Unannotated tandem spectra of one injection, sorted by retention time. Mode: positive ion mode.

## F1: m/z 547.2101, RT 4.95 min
moz <- c(228.1004, 182.0969, 256.0963, 510.2745, 183.1027, 544.2167, 274.1078, 241.2033, 165.0697, 238.0827, 526.9986, 471.2271, 518.1824, 272.1558)
relInt <- c(1.00, 0.45, 0.42, 0.21, 0.18, 0.16, 0.15, 0.14, 0.14, 0.14, 0.13, 0.13, 0.13, 0.12)

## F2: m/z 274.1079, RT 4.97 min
moz <- c(182.0983, 228.1061, 165.0694, 180.0802, 210.0934, 183.1009, 167.0767, 274.1041, 229.1036, 192.0794, 244.1052, 256.2693, 170.0579, 115.0564)
relInt <- c(1.00, 0.90, 0.31, 0.26, 0.25, 0.18, 0.14, 0.14, 0.10, 0.08, 0.08, 0.08, 0.08, 0.08)

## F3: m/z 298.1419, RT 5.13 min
moz <- c(199.9925, 296.1407, 181.9822, 254.1411, 228.1908, 287.7779, 154.0234, 131.0864, 152.0565, 124.0920, 192.1289, 275.2604, 289.1373, 240.1864)
relInt <- c(1.00, 0.57, 0.54, 0.25, 0.24, 0.24, 0.23, 0.22, 0.22, 0.22, 0.22, 0.21, 0.20, 0.20)

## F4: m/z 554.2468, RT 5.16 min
moz <- c(552.2309, 554.2452, 534.2217, 518.2282, 535.2214, 536.2418, 537.2322, 516.2089, 519.2322, 552.1762, 499.2119, 446.1838, 408.1761, 534.1512)
relInt <- c(1.00, 0.42, 0.18, 0.11, 0.10, 0.10, 0.08, 0.07, 0.06, 0.05, 0.05, 0.05, 0.04, 0.04)

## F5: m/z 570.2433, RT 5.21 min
moz <- c(570.2438, 553.2370, 534.2245, 554.2728, 568.3319, 526.5098, 552.2169, 184.0699, 555.2826, 554.7955, 554.2283, 559.1618, 355.2670, 508.6855)
relInt <- c(1.00, 0.12, 0.08, 0.08, 0.07, 0.07, 0.07, 0.06, 0.06, 0.06, 0.05, 0.05, 0.05, 0.05)

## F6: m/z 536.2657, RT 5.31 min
moz <- c(536.2610, 518.2500, 148.0046, 411.2537, 520.2634, 519.2639, 518.2075, 502.2350, 494.2017, 527.7264, 393.2460, 353.2858, 517.2296, 480.2759)
relInt <- c(1.00, 0.85, 0.83, 0.31, 0.29, 0.25, 0.24, 0.22, 0.20, 0.19, 0.16, 0.16, 0.15, 0.15)

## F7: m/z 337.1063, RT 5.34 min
moz <- c(337.1099, 335.2072, 335.1465, 278.0971, 135.1135, 133.0995, 104.9969, 235.1139, 119.0850, 127.0741, 229.0695, 264.1010, 194.1286, 291.7393)
relInt <- c(1.00, 0.16, 0.15, 0.13, 0.12, 0.12, 0.11, 0.11, 0.10, 0.10, 0.10, 0.10, 0.10, 0.09)

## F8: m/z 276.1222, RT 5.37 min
moz <- c(276.1217, 157.0831, 219.0280, 199.1067, 209.0086, 115.0287, 230.0820, 158.9998, 219.0561, 259.1047, 155.0835, 97.1011, 231.0510)
relInt <- c(1.00, 0.08, 0.05, 0.05, 0.05, 0.05, 0.05, 0.04, 0.04, 0.04, 0.03, 0.03, 0.03)

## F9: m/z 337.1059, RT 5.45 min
moz <- c(337.1086, 307.1401, 219.1740, 276.9201, 126.0566, 267.1357, 189.1622, 261.1015, 321.1831, 85.0257, 135.0738, 260.1053, 304.1594, 81.0705)
relInt <- c(1.00, 0.15, 0.10, 0.10, 0.10, 0.10, 0.09, 0.09, 0.09, 0.09, 0.09, 0.09, 0.09, 0.08)

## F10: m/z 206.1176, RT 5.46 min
moz <- c(206.1188, 175.1030, 146.0996, 163.1129, 143.9971, 160.0772, 193.0075, 153.1126, 146.0787, 167.1053, 156.0810, 149.0112)
relInt <- c(1.00, 0.17, 0.17, 0.08, 0.07, 0.06, 0.06, 0.05, 0.05, 0.04, 0.03, 0.03)

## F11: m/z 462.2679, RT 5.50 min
moz <- c(462.2711, 126.0226, 337.2548, 319.2423, 209.1327, 159.1177, 171.1145, 201.1574, 338.2531, 121.0999, 147.1211, 133.1035, 175.1494, 157.1012)
relInt <- c(1.00, 0.33, 0.30, 0.16, 0.15, 0.13, 0.09, 0.08, 0.08, 0.08, 0.08, 0.07, 0.07, 0.07)

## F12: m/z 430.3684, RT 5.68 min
moz <- c(430.3696, 260.2045, 262.2174, 428.2597, 185.1381, 116.0689, 161.1306, 428.3571, 356.1428, 412.3561, 397.1464, 414.3828, 234.2195, 139.1173)
relInt <- c(1.00, 0.07, 0.06, 0.03, 0.03, 0.03, 0.03, 0.03, 0.03, 0.02, 0.02, 0.02, 0.02, 0.02)

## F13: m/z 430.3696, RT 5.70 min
moz <- c(430.3738, 209.0547, 163.0681, 260.2045, 129.0659, 208.2067, 397.3019, 351.7469, 143.0962, 338.2559, 357.0298, 191.0598, 197.1355, 341.7857)
relInt <- c(1.00, 0.08, 0.07, 0.06, 0.06, 0.05, 0.04, 0.04, 0.04, 0.04, 0.04, 0.04, 0.04, 0.04)

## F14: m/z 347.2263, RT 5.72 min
moz <- c(347.2216, 133.1034, 311.2069, 187.1485, 269.1846, 275.2201, 293.2096, 265.2172, 329.2092, 171.1172, 275.2050, 304.1553, 155.1181, 117.0835)
relInt <- c(1.00, 0.27, 0.21, 0.20, 0.19, 0.19, 0.19, 0.18, 0.18, 0.17, 0.17, 0.16, 0.16, 0.16)

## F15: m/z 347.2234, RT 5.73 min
moz <- c(347.2192, 193.1240, 95.0868, 293.2081, 153.0912, 311.2238, 273.1081, 85.0288, 145.1012, 97.0678, 83.0856, 173.1299, 275.1888, 164.1192)
relInt <- c(1.00, 0.27, 0.24, 0.20, 0.19, 0.16, 0.15, 0.15, 0.15, 0.15, 0.14, 0.14, 0.14, 0.13)

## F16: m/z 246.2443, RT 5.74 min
moz <- c(246.2450, 204.1078, 219.1147, 199.1003, 156.0396, 202.2215, 237.0308, 195.0854, 221.9543, 197.1010, 227.1860, 203.1057, 145.1066, 211.9381)
relInt <- c(1.00, 0.19, 0.18, 0.16, 0.15, 0.14, 0.14, 0.13, 0.12, 0.11, 0.10, 0.10, 0.08, 0.07)

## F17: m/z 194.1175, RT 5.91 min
moz <- c(194.1200, 138.0563, 135.0453, 164.9818, 112.0441, 189.1190, 178.0267, 134.0633, 149.1369, 176.0966, 185.1494, 107.0838, 177.0059)
relInt <- c(1.00, 0.27, 0.21, 0.13, 0.11, 0.10, 0.09, 0.09, 0.09, 0.08, 0.08, 0.07, 0.06)

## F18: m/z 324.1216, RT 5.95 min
moz <- c(324.1191, 308.0277, 322.0556, 278.0200, 191.0743, 322.0194, 129.0735, 242.1423, 250.9558, 291.2193, 235.8967, 237.1122, 263.0208, 157.1028)
relInt <- c(1.00, 0.31, 0.20, 0.13, 0.11, 0.11, 0.10, 0.10, 0.10, 0.10, 0.10, 0.10, 0.10, 0.09)

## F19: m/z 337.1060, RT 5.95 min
moz <- c(337.1029, 335.2231, 308.1550, 177.0410, 316.9661, 191.0704, 290.1307, 316.1100, 263.0101, 299.2033, 115.0564, 291.0233, 83.0823, 293.2045)
relInt <- c(1.00, 0.13, 0.13, 0.09, 0.08, 0.08, 0.08, 0.07, 0.07, 0.07, 0.07, 0.07, 0.07, 0.07)

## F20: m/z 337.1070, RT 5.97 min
moz <- c(337.1053, 282.9071, 191.1080, 220.1431, 187.0400, 289.2251, 293.0206, 203.1404, 263.0140, 278.0492, 181.0965, 268.1062, 133.1005, 237.1614)
relInt <- c(1.00, 0.13, 0.13, 0.13, 0.12, 0.12, 0.12, 0.11, 0.11, 0.11, 0.11, 0.11, 0.10, 0.10)

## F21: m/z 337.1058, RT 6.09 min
moz <- c(337.1080, 301.2218, 197.1303, 335.1813, 306.6832, 115.0401, 309.6908, 223.0513, 245.1320, 266.1677, 335.1104, 236.1107, 165.9835, 157.1042)
relInt <- c(1.00, 0.17, 0.12, 0.11, 0.11, 0.10, 0.10, 0.10, 0.10, 0.10, 0.10, 0.09, 0.09, 0.09)

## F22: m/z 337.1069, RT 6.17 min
moz <- c(337.1084, 236.1106, 161.1381, 237.1281, 171.1262, 110.0571, 96.0564, 221.1421, 319.2777, 269.1198, 169.0114, 117.0681, 197.1143, 291.2101)
relInt <- c(1.00, 0.15, 0.14, 0.14, 0.13, 0.13, 0.12, 0.12, 0.12, 0.12, 0.11, 0.11, 0.11, 0.11)

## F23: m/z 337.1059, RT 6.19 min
moz <- c(337.1069, 196.1239, 295.1890, 231.9974, 299.1760, 187.1454, 290.0968, 209.0835, 120.9989, 128.1045, 203.1121, 242.1079, 129.0363, 278.1238)
relInt <- c(1.00, 0.08, 0.07, 0.07, 0.07, 0.06, 0.06, 0.06, 0.06, 0.05, 0.05, 0.05, 0.05, 0.05)

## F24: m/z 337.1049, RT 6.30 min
moz <- c(337.1048, 147.0813, 335.2546, 280.0160, 123.0403, 318.1873, 319.2140, 96.0423, 107.0869, 224.1123, 174.1222, 272.0907, 335.2086, 83.0841)
relInt <- c(1.00, 0.13, 0.13, 0.10, 0.09, 0.09, 0.09, 0.08, 0.08, 0.08, 0.07, 0.07, 0.07, 0.07)

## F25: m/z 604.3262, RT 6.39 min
moz <- c(604.3210, 162.0255, 602.3511, 369.2803, 537.1754, 281.2499, 366.1986, 184.0850, 179.0459, 477.3088, 387.2874, 512.2126, 109.1034, 153.1252)
relInt <- c(1.00, 0.30, 0.28, 0.26, 0.24, 0.20, 0.20, 0.18, 0.17, 0.17, 0.16, 0.16, 0.15, 0.15)

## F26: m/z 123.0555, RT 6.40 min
moz <- c(123.0563, 113.9627)
relInt <- c(1.00, 0.03)

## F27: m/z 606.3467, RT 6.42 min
moz <- c(604.3235, 179.0488, 372.2535, 162.0226, 475.2871, 279.2325, 457.2747, 476.2900, 458.2804, 169.1246, 157.1049, 529.2860, 109.1022, 233.0614)
relInt <- c(1.00, 0.31, 0.20, 0.20, 0.17, 0.11, 0.08, 0.07, 0.06, 0.06, 0.06, 0.05, 0.05, 0.04)

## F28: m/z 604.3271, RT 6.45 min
moz <- c(604.3262, 279.2313, 457.2690, 179.0489, 477.2955, 169.1235, 593.8704, 184.0695, 299.1408, 86.0981, 187.0811, 602.3026, 104.1082, 530.3157)
relInt <- c(1.00, 0.25, 0.18, 0.17, 0.10, 0.10, 0.09, 0.08, 0.08, 0.08, 0.08, 0.08, 0.07, 0.07)

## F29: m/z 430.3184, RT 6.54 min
moz <- c(430.3193, 85.0301, 288.2260, 287.2220, 135.0468, 348.3374, 395.2897, 149.1331, 356.0958, 411.3040, 144.1059, 200.1532, 231.0513, 295.1797)
relInt <- c(1.00, 0.18, 0.11, 0.10, 0.09, 0.09, 0.09, 0.08, 0.08, 0.08, 0.07, 0.07, 0.07, 0.07)

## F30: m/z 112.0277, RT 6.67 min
moz <- c(112.0277, 93.0207, 74.9768, 107.0144, 109.0157, 98.0106)
relInt <- c(1.00, 0.27, 0.17, 0.14, 0.10, 0.05)

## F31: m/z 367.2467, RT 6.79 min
moz <- c(367.2447, 293.0631, 365.2688, 365.2310, 245.0405, 318.9399, 348.6703, 210.0891, 117.0919, 173.1314, 140.0692, 365.1878, 176.1133, 329.2019)
relInt <- c(1.00, 0.15, 0.10, 0.09, 0.07, 0.06, 0.05, 0.05, 0.05, 0.05, 0.05, 0.05, 0.04, 0.04)

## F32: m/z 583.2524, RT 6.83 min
moz <- c(583.2532, 184.0762, 566.3281, 566.3027, 304.1153, 251.1274, 402.1922, 569.2278, 403.1902, 511.6943, 506.2024, 340.9883, 340.1352, 343.1313)
relInt <- c(1.00, 0.29, 0.15, 0.11, 0.10, 0.09, 0.08, 0.08, 0.07, 0.07, 0.06, 0.06, 0.06, 0.06)

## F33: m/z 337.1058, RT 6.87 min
moz <- c(337.1053, 335.1917, 176.1206, 261.1981, 204.1035, 335.2336, 207.1362, 291.2083, 148.1171, 314.0554, 141.0237, 149.0099, 200.1274, 275.1982)
relInt <- c(1.00, 0.33, 0.15, 0.13, 0.12, 0.12, 0.09, 0.09, 0.08, 0.08, 0.08, 0.08, 0.08, 0.08)

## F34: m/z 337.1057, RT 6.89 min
moz <- c(337.1046, 317.2105, 318.1868, 107.0498, 211.9979, 160.0614, 290.1989, 173.1279, 253.1944, 264.0125, 231.0092, 335.2181, 315.1920, 169.0003)
relInt <- c(1.00, 0.12, 0.11, 0.10, 0.09, 0.09, 0.09, 0.08, 0.08, 0.08, 0.08, 0.08, 0.07, 0.07)

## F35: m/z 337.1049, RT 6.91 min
moz <- c(337.1062, 335.2213, 244.9960, 281.1566, 97.0641, 131.0853, 279.0714, 283.1118, 201.0523, 135.1203, 225.1227, 122.0573, 147.1212, 245.0885)
relInt <- c(1.00, 0.65, 0.10, 0.10, 0.09, 0.09, 0.09, 0.09, 0.09, 0.09, 0.08, 0.08, 0.08, 0.07)

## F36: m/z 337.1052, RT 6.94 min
moz <- c(337.1074, 335.2152, 335.1444, 105.0726, 201.1661, 119.0868, 313.0919, 199.0544, 287.1182, 189.1281, 225.0946, 145.9662, 113.0590, 127.1094)
relInt <- c(1.00, 0.29, 0.06, 0.05, 0.05, 0.05, 0.05, 0.04, 0.04, 0.04, 0.04, 0.04, 0.04, 0.04)

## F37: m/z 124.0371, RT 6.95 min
moz <- c(124.0391, 113.9993, 113.9688)
relInt <- c(1.00, 0.31, 0.28)

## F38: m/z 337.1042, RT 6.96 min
moz <- c(337.1053, 335.2112, 163.0314, 303.1857, 149.0085, 104.1024, 175.1102, 263.0134, 300.1700, 317.2034, 335.1826, 129.0586, 183.0137, 130.0756)
relInt <- c(1.00, 0.16, 0.08, 0.08, 0.07, 0.06, 0.06, 0.06, 0.06, 0.06, 0.06, 0.06, 0.06, 0.05)

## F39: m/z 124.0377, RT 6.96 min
moz <- c(124.0373, 96.0502, 80.0490, 112.0248)
relInt <- c(1.00, 0.34, 0.30, 0.30)

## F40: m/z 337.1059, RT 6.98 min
moz <- c(337.1059, 335.2189, 265.0192, 290.1199, 223.0407, 203.1368, 161.0640, 141.0793, 167.0857, 223.1297, 230.0314, 299.0800, 173.0996, 206.0924)
relInt <- c(1.00, 0.33, 0.14, 0.11, 0.10, 0.09, 0.09, 0.08, 0.08, 0.08, 0.08, 0.08, 0.07, 0.07)

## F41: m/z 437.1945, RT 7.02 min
moz <- c(437.1972, 417.3037, 435.1666, 308.1366, 435.2148, 398.6540, 348.9373, 293.9824, 335.1956, 229.1653, 337.0034, 385.2789, 225.1673, 353.2443)
relInt <- c(1.00, 0.15, 0.12, 0.12, 0.11, 0.10, 0.10, 0.10, 0.10, 0.09, 0.09, 0.09, 0.09, 0.09)

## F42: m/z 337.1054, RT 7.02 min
moz <- c(337.1066, 335.2181, 187.1454, 261.1570, 161.1035, 261.1039, 245.0018, 77.0429, 223.0545, 326.7117, 278.9961, 163.1193, 276.9918, 290.1959)
relInt <- c(1.00, 0.86, 0.13, 0.13, 0.11, 0.11, 0.10, 0.09, 0.09, 0.08, 0.08, 0.08, 0.08, 0.08)

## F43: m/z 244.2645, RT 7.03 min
moz <- c(244.2655, 220.0990, 186.9951, 183.1199, 189.0534, 209.0979, 228.8924, 113.0588, 147.1064, 155.0618, 173.0601, 199.0244, 188.0714, 184.9361)
relInt <- c(1.00, 0.09, 0.08, 0.07, 0.07, 0.06, 0.06, 0.05, 0.05, 0.05, 0.04, 0.04, 0.04, 0.04)

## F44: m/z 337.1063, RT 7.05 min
moz <- c(337.1070, 335.2217, 167.0232, 262.9292, 232.1137, 99.0808, 154.0063, 85.0567, 209.1308, 243.1678, 251.1832, 299.1551, 229.0333, 289.1345)
relInt <- c(1.00, 0.66, 0.13, 0.12, 0.12, 0.11, 0.11, 0.10, 0.09, 0.09, 0.09, 0.09, 0.08, 0.08)

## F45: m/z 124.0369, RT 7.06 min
moz <- c(124.0399, 80.0512, 95.0752)
relInt <- c(1.00, 0.22, 0.19)

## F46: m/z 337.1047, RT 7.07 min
moz <- c(337.1064, 335.2178, 173.1323, 133.0694, 256.1491, 290.1429, 275.0562, 149.1341, 185.1342, 313.0430, 186.1382, 112.0291, 145.0932, 282.1489)
relInt <- c(1.00, 0.30, 0.16, 0.13, 0.13, 0.12, 0.10, 0.10, 0.10, 0.10, 0.09, 0.09, 0.08, 0.08)

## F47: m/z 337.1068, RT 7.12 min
moz <- c(337.1048, 335.2114, 131.0036, 169.0206, 209.0382, 95.0903, 301.1669, 335.1494, 177.0055, 289.2039, 204.1606, 277.1593, 140.9954, 223.0501)
relInt <- c(1.00, 0.41, 0.17, 0.15, 0.14, 0.14, 0.14, 0.14, 0.13, 0.13, 0.13, 0.13, 0.12, 0.12)

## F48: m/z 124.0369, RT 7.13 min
moz <- c(80.0505, 96.0452, 97.0196, 81.0557)
relInt <- c(1.00, 0.37, 0.32, 0.31)

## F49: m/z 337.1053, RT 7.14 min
moz <- c(335.2228, 337.1092, 257.2592, 261.2735, 335.1750, 257.0534, 178.0765, 184.9949, 208.9883, 194.1551, 222.1545, 247.1422, 320.2491, 224.9335)
relInt <- c(1.00, 0.96, 0.17, 0.14, 0.11, 0.11, 0.10, 0.09, 0.09, 0.08, 0.08, 0.08, 0.08, 0.08)

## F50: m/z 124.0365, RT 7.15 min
moz <- c(124.0387, 119.0090, 80.0536, 99.0407, 81.0532, 98.9572)
relInt <- c(1.00, 0.35, 0.27, 0.25, 0.23, 0.18)

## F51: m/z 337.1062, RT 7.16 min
moz <- c(335.2217, 337.1055, 262.9080, 168.0852, 319.2153, 335.1775, 238.1333, 245.0008, 294.3586, 285.0546, 320.2882, 313.1360, 257.1839, 308.9692)
relInt <- c(1.00, 0.97, 0.14, 0.13, 0.12, 0.11, 0.11, 0.10, 0.10, 0.09, 0.09, 0.09, 0.09, 0.09)

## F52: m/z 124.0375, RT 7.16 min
moz <- c(124.0386, 80.0509, 89.0234, 115.9612)
relInt <- c(1.00, 0.24, 0.22, 0.12)

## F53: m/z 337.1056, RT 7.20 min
moz <- c(337.1049, 335.2163, 245.1898, 204.0154, 317.2115, 255.1269, 290.1106, 300.1493, 172.1232, 225.1671, 174.1397, 215.0551, 223.0474, 283.0091)
relInt <- c(1.00, 0.27, 0.09, 0.09, 0.08, 0.08, 0.08, 0.08, 0.07, 0.07, 0.07, 0.06, 0.06, 0.06)

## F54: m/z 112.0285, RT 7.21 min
moz <- c(112.0278, 98.0172, 88.0023, 79.0999, 93.0189, 97.0104, 106.0162)
relInt <- c(1.00, 0.26, 0.15, 0.14, 0.13, 0.12, 0.12)

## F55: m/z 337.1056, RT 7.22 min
moz <- c(337.1058, 335.2159, 335.1631, 185.1391, 321.2579, 83.0864, 249.1074, 198.1033, 182.0837, 292.1341, 123.0800, 244.9887, 294.1273, 303.2331)
relInt <- c(1.00, 0.52, 0.20, 0.14, 0.14, 0.13, 0.12, 0.12, 0.11, 0.11, 0.10, 0.10, 0.10, 0.10)

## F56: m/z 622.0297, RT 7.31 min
moz <- c(622.0295, 540.0058, 393.9704, 265.9423, 331.9529, 269.9382, 558.0089, 541.0070, 267.9458, 333.9467, 477.0077, 204.9708, 287.9498, 525.6812)
relInt <- c(1.00, 0.10, 0.06, 0.03, 0.03, 0.03, 0.03, 0.02, 0.02, 0.02, 0.02, 0.02, 0.02, 0.02)

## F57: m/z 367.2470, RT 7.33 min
moz <- c(367.2430, 365.2366, 139.1372, 241.1152, 365.1484, 306.9974, 324.8385, 184.9945, 328.1719, 167.0360, 279.1294, 225.0872, 240.9065, 139.0330)
relInt <- c(1.00, 0.23, 0.08, 0.07, 0.07, 0.06, 0.06, 0.06, 0.06, 0.06, 0.06, 0.06, 0.06, 0.05)

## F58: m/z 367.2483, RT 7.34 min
moz <- c(367.2458, 365.2357, 365.1342, 223.0968, 158.9986, 276.2945, 104.0737, 259.0978, 276.9875, 298.1760, 133.0630, 169.0490, 251.0509, 278.9462)
relInt <- c(1.00, 0.16, 0.13, 0.10, 0.10, 0.08, 0.08, 0.07, 0.07, 0.07, 0.05, 0.05, 0.05, 0.05)

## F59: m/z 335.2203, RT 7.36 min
moz <- c(335.2188, 283.2083, 290.1607, 149.0156, 259.0035, 283.9274, 333.2062, 139.1101, 172.1239, 233.0302, 262.2158, 271.1186, 299.2091, 243.0964)
relInt <- c(1.00, 0.08, 0.07, 0.06, 0.06, 0.06, 0.06, 0.05, 0.05, 0.05, 0.05, 0.05, 0.05, 0.05)

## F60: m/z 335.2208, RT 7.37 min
moz <- c(335.2197, 155.0361, 223.0093, 333.1979, 333.2409, 244.9936, 242.0692, 176.9096, 217.9809, 77.0441, 226.0244, 241.0104, 333.2718, 171.0801)
relInt <- c(1.00, 0.10, 0.10, 0.09, 0.08, 0.08, 0.07, 0.07, 0.07, 0.07, 0.07, 0.06, 0.06, 0.06)

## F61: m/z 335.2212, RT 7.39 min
moz <- c(335.2197, 150.9090, 261.2148, 289.1302, 143.0912, 187.1494, 288.9667, 242.1280, 179.1005, 211.1481, 235.1483, 205.1224, 131.0019, 263.1533)
relInt <- c(1.00, 0.09, 0.08, 0.08, 0.08, 0.08, 0.07, 0.07, 0.07, 0.06, 0.06, 0.06, 0.05, 0.05)

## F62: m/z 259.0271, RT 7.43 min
moz <- c(223.0489, 259.0281, 184.9884, 149.0134, 166.9807, 167.0217, 131.0043, 249.1396, 189.0562, 131.9503, 240.2658, 244.0682, 185.0333, 169.0989)
relInt <- c(1.00, 0.41, 0.41, 0.41, 0.39, 0.22, 0.17, 0.13, 0.12, 0.11, 0.11, 0.10, 0.10, 0.09)

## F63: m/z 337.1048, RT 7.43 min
moz <- c(337.1067, 335.2256, 263.0052, 134.0738, 281.9887, 283.0375, 109.0618, 281.1598, 335.1853, 296.1305, 265.0179, 168.9904, 281.0238, 195.0318)
relInt <- c(1.00, 0.52, 0.20, 0.18, 0.16, 0.16, 0.15, 0.14, 0.14, 0.13, 0.12, 0.11, 0.11, 0.11)

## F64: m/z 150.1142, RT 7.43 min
moz <- c(150.1147, 112.0253, 132.1038, 132.0044, 105.0365)
relInt <- c(1.00, 0.20, 0.11, 0.10, 0.09)

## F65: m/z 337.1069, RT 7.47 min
moz <- c(335.2216, 337.1059, 95.0875, 193.1236, 301.1287, 199.1377, 335.1479, 145.1003, 219.1377, 263.0092, 220.0266, 236.0007, 291.1582, 316.0263)
relInt <- c(1.00, 0.97, 0.10, 0.10, 0.08, 0.08, 0.08, 0.07, 0.06, 0.06, 0.06, 0.06, 0.06, 0.06)

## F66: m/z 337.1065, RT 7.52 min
moz <- c(337.1046, 335.2206, 221.0077, 315.1709, 306.1815, 235.0120, 225.1043, 131.0056, 163.1596, 105.0681, 292.1186, 135.0893, 185.1281, 290.9415)
relInt <- c(1.00, 0.44, 0.12, 0.12, 0.11, 0.11, 0.10, 0.10, 0.10, 0.09, 0.09, 0.08, 0.08, 0.08)

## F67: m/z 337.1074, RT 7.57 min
moz <- c(337.1052, 335.2206, 149.0099, 263.0083, 111.0830, 95.0879, 196.0334, 254.2436, 335.1733, 163.1477, 319.2870, 213.2232, 289.0586, 167.0728)
relInt <- c(1.00, 0.50, 0.13, 0.12, 0.09, 0.08, 0.08, 0.08, 0.08, 0.07, 0.07, 0.06, 0.06, 0.06)

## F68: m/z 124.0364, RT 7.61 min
moz <- c(80.0472, 124.0396)
relInt <- c(1.00, 0.68)

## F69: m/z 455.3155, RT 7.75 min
moz <- c(455.3139, 343.1707, 318.1467, 190.1383, 158.1094, 104.0693, 223.1586, 308.9922, 203.0527, 417.2214, 255.1494, 301.0829, 170.9988, 272.9796)
relInt <- c(1.00, 0.05, 0.04, 0.04, 0.03, 0.03, 0.03, 0.03, 0.03, 0.03, 0.03, 0.03, 0.03, 0.03)

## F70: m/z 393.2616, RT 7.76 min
moz <- c(393.2624, 255.2105, 391.2469, 95.0864, 310.1805, 132.0873, 360.0073, 155.0467, 171.1126, 317.2421, 159.1074, 143.0829, 149.0263, 197.1405)
relInt <- c(1.00, 0.07, 0.05, 0.05, 0.05, 0.04, 0.04, 0.04, 0.04, 0.04, 0.04, 0.04, 0.04, 0.04)

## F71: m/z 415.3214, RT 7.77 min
moz <- c(397.3098, 415.3244, 398.3144, 255.2092, 379.3017, 413.2236, 253.1962, 254.2040, 145.0992, 215.1806, 147.1135, 213.1645, 397.2351, 123.1226)
relInt <- c(1.00, 0.60, 0.39, 0.25, 0.16, 0.14, 0.14, 0.13, 0.10, 0.08, 0.07, 0.06, 0.06, 0.06)

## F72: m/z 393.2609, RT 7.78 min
moz <- c(393.2607, 255.2231, 286.0318, 290.9196, 320.9517, 203.0294, 156.0747, 303.0107, 363.1829, 111.1171, 204.1838, 270.8918, 273.1631, 280.0755)
relInt <- c(1.00, 0.11, 0.11, 0.09, 0.09, 0.08, 0.08, 0.08, 0.07, 0.07, 0.07, 0.07, 0.07, 0.07)

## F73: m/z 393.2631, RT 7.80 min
moz <- c(393.2601, 156.0785, 110.0703, 308.1176, 167.0399, 379.2710, 138.0623, 169.0604, 183.1133, 376.9611, 389.4132, 85.0267, 339.0976, 318.1098)
relInt <- c(1.00, 0.22, 0.17, 0.05, 0.05, 0.04, 0.04, 0.04, 0.04, 0.04, 0.04, 0.03, 0.03, 0.03)

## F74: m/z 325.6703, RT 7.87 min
moz <- c(240.1008, 280.1504, 184.0705, 281.1564, 320.2053, 198.9620, 85.0289, 253.0545, 105.0712, 189.0546, 247.2432, 149.1304, 166.0658, 199.9396)
relInt <- c(1.00, 0.66, 0.58, 0.27, 0.27, 0.26, 0.24, 0.20, 0.20, 0.20, 0.20, 0.19, 0.18, 0.18)

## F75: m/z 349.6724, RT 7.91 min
moz <- c(304.1518, 240.1018, 184.0780, 104.1104, 216.9773, 106.0501, 167.0201, 133.9613, 240.0182, 124.9954, 261.2446, 81.9262, 195.0348, 193.0844)
relInt <- c(1.00, 0.59, 0.46, 0.27, 0.25, 0.21, 0.19, 0.17, 0.17, 0.17, 0.16, 0.15, 0.14, 0.14)

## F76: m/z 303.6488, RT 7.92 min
moz <- c(240.1000, 181.0239, 184.0735, 125.0017, 162.9426, 213.0801, 79.0554, 211.1320, 216.9728, 131.0840, 149.0113, 209.0452, 275.1038, 165.9470)
relInt <- c(1.00, 0.76, 0.75, 0.69, 0.60, 0.34, 0.31, 0.27, 0.27, 0.26, 0.25, 0.25, 0.24, 0.23)

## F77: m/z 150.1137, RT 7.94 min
moz <- c(150.1131, 131.0920, 132.1016, 79.0554, 134.0544)
relInt <- c(1.00, 0.21, 0.20, 0.10, 0.09)

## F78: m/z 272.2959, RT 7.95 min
moz <- c(121.1015, 192.9829, 237.0633, 173.1347, 158.1284, 174.9814, 226.1573, 236.0340, 253.0587, 255.2386, 206.0546, 147.1181, 188.9444, 254.2487)
relInt <- c(1.00, 0.97, 0.82, 0.79, 0.74, 0.74, 0.74, 0.74, 0.65, 0.62, 0.59, 0.56, 0.56, 0.56)

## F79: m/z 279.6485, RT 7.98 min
moz <- c(184.0761, 240.0999, 154.9402, 198.9700, 86.0960, 104.1087, 185.0821, 139.0333, 239.0094, 228.9725, 246.9909, 267.0922, 192.9612, 151.1474)
relInt <- c(1.00, 0.97, 0.70, 0.66, 0.61, 0.50, 0.46, 0.44, 0.38, 0.35, 0.35, 0.32, 0.31, 0.31)

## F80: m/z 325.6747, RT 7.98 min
moz <- c(280.1492, 289.1561, 184.0723, 296.0560, 228.9816, 174.9645, 206.0436, 223.1523, 263.1500, 281.2983, 135.0800, 159.0493, 185.0706, 307.2296)
relInt <- c(1.00, 0.92, 0.85, 0.31, 0.30, 0.23, 0.21, 0.21, 0.20, 0.19, 0.19, 0.19, 0.19, 0.19)

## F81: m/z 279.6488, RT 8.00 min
moz <- c(104.1066, 216.9776, 180.9545, 184.0751, 210.9700, 154.9394, 86.0934, 198.9672, 112.9914, 213.9574, 136.9308, 125.0029, 170.0482, 181.0129)
relInt <- c(1.00, 0.83, 0.75, 0.73, 0.67, 0.61, 0.51, 0.45, 0.43, 0.35, 0.34, 0.31, 0.29, 0.27)

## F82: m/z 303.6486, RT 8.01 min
moz <- c(184.0746, 104.1050, 166.0613, 228.9772, 295.1468, 240.0978, 118.9249, 210.9663, 125.0014, 86.0946, 180.9613, 145.1090, 188.0420, 147.0190)
relInt <- c(1.00, 0.17, 0.13, 0.13, 0.12, 0.12, 0.12, 0.10, 0.09, 0.09, 0.08, 0.08, 0.08, 0.07)

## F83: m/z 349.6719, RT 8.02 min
moz <- c(184.0716, 304.1500, 149.0219, 305.1655, 240.1055, 329.2038, 172.9605, 295.1305, 228.9820, 255.0053, 198.9713, 235.1689, 325.2643, 160.9699)
relInt <- c(1.00, 1.00, 0.27, 0.20, 0.19, 0.18, 0.17, 0.16, 0.16, 0.14, 0.13, 0.12, 0.12, 0.12)

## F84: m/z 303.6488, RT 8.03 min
moz <- c(184.0762, 240.1048, 104.1044, 241.1153, 136.9366, 121.0721, 133.1024, 187.0563, 92.9797, 212.9763, 131.0889, 186.9534, 167.0461, 246.9706)
relInt <- c(1.00, 0.83, 0.81, 0.51, 0.49, 0.40, 0.39, 0.38, 0.34, 0.34, 0.31, 0.31, 0.30, 0.30)

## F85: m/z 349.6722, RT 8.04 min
moz <- c(131.0039, 307.2162, 305.1516, 184.0787, 104.1087, 317.2052, 304.1375, 317.0037, 181.0207, 161.9694, 136.9367, 305.3506, 203.1477, 228.9814)
relInt <- c(1.00, 0.76, 0.69, 0.65, 0.63, 0.63, 0.61, 0.59, 0.57, 0.56, 0.50, 0.48, 0.46, 0.46)

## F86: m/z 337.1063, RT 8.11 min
moz <- c(337.1075, 335.2135, 293.2048, 335.3405, 132.0220, 335.1821, 263.0041, 244.9573, 181.1576, 249.1474, 318.9362, 207.0302, 226.1204, 258.9508)
relInt <- c(1.00, 0.19, 0.12, 0.11, 0.10, 0.10, 0.09, 0.08, 0.08, 0.08, 0.07, 0.07, 0.07, 0.07)

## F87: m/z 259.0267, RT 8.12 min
moz <- c(223.0505, 131.0012, 149.0138, 203.0037, 259.0302, 214.1063, 130.9734, 202.0178, 246.1559, 161.0625, 205.1234, 224.0528, 169.0330, 167.0266)
relInt <- c(1.00, 0.42, 0.29, 0.17, 0.16, 0.13, 0.13, 0.12, 0.12, 0.11, 0.11, 0.10, 0.09, 0.08)

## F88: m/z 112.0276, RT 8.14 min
moz <- c(112.0292, 97.0097, 93.0199, 88.0215, 106.0145, 101.0063, 93.0037, 99.0176, 109.0188, 97.0277, 98.0068, 100.0336, 103.0241, 88.0049)
relInt <- c(1.00, 0.54, 0.31, 0.21, 0.17, 0.15, 0.13, 0.13, 0.11, 0.10, 0.10, 0.10, 0.09, 0.06)

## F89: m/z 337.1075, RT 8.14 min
moz <- c(337.1072, 335.2800, 309.2367, 257.1458, 269.0331, 115.0358, 237.0303, 319.2237, 98.9753, 208.9499, 280.9960, 173.0949, 292.1241, 331.1274)
relInt <- c(1.00, 0.16, 0.13, 0.12, 0.12, 0.11, 0.10, 0.10, 0.09, 0.09, 0.09, 0.09, 0.09, 0.08)

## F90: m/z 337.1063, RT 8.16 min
moz <- c(337.1075, 193.1244, 239.0546, 131.0057, 335.1298, 279.0020, 293.1242, 207.1419, 282.0956, 265.0003, 247.0847, 175.1508, 274.1368, 292.1490)
relInt <- c(1.00, 0.18, 0.17, 0.16, 0.16, 0.14, 0.14, 0.13, 0.12, 0.12, 0.11, 0.10, 0.10, 0.10)

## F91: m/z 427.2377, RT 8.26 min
moz <- c(427.2367, 335.1922, 353.2036, 371.2091, 282.1153, 336.1898, 351.1654, 353.1483, 139.0902, 129.0546, 317.1915, 318.1763, 358.2030, 335.1443)
relInt <- c(1.00, 0.83, 0.69, 0.26, 0.12, 0.12, 0.12, 0.11, 0.10, 0.10, 0.10, 0.09, 0.08, 0.07)

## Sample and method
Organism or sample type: Mus musculus
Instrument: Bruker impact HD (Q-TOF)
Preparation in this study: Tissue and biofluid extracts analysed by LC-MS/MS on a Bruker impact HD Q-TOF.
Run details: material: maternal liver; treatment: saline (vehicle control); time: embryonic day 17.5
Project: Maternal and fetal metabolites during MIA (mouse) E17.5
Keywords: Microbiome, pregnancy, fetomaternal
Repository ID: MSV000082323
